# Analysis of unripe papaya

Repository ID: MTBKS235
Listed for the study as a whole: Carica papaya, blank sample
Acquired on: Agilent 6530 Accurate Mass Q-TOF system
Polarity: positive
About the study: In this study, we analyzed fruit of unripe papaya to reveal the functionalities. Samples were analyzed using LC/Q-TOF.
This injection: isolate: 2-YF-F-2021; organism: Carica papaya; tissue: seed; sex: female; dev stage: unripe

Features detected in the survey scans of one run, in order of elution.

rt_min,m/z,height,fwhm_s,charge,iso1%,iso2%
43.39,214.913,2.0e3,20,-,-,-
43.39,182.968,1.8e3,3,-,-,-
43.41,239.126,2.0e3,20,-,-,-
43.46,184.978,1.2e3,5,-,-,-
43.49,128.021,1.3e3,2,-,-,-
43.53,172.095,1.2e3,6,-,-,-
43.55,184.981,1.3e3,9,-,-,-
43.56,152.035,1.6e3,39,-,-,-
43.58,182.968,1.8e3,7,-,-,-
43.60,151.947,1.9e3,2,-,-,-
43.66,140.958,1.4e3,5,-,-,-
43.71,182.972,1.6e3,1,-,-,-
43.74,239.126,1.6e3,7,-,-,-
43.74,182.974,1.6e3,2,-,-,-
43.85,239.966,1.3e3,2,-,-,-
43.87,239.962,1.2e3,2,-,-,-
43.87,239.127,1.5e3,5,-,-,-
43.88,214.912,1.8e3,25,-,-,-
43.88,146.979,2.0e3,57,-,-,-
43.90,182.969,1.9e3,9,-,-,-
43.95,182.969,1.9e3,2,-,-,-
43.96,239.126,1.5e3,7,-,-,-
43.96,140.957,1.3e3,10,-,-,-
43.97,182.971,2.1e3,8,-,-,-
43.97,153.947,2.0e3,47,-,-,-
44.00,255.937,2.1e3,54,-,-,-
44.05,239.964,1.3e3,17,-,-,-
44.09,153.949,1.3e3,2,-,-,-
44.09,182.967,1.8e3,2,-,-,-
44.13,239.127,1.2e3,11,-,-,-
44.14,182.970,1.7e3,2,-,-,-
44.24,140.956,1.6e3,17,-,-,-
44.28,214.913,1.6e3,5,-,-,-
44.28,153.032,1.4e3,13,-,-,-
44.29,152.035,1.5e3,30,-,-,-
44.30,239.963,1.4e3,7,-,-,-
44.33,239.125,1.2e3,2,-,-,-
44.34,214.910,1.6e3,3,-,-,-
44.35,140.953,1.5e3,10,-,-,-
44.35,239.965,1.2e3,3,-,-,-
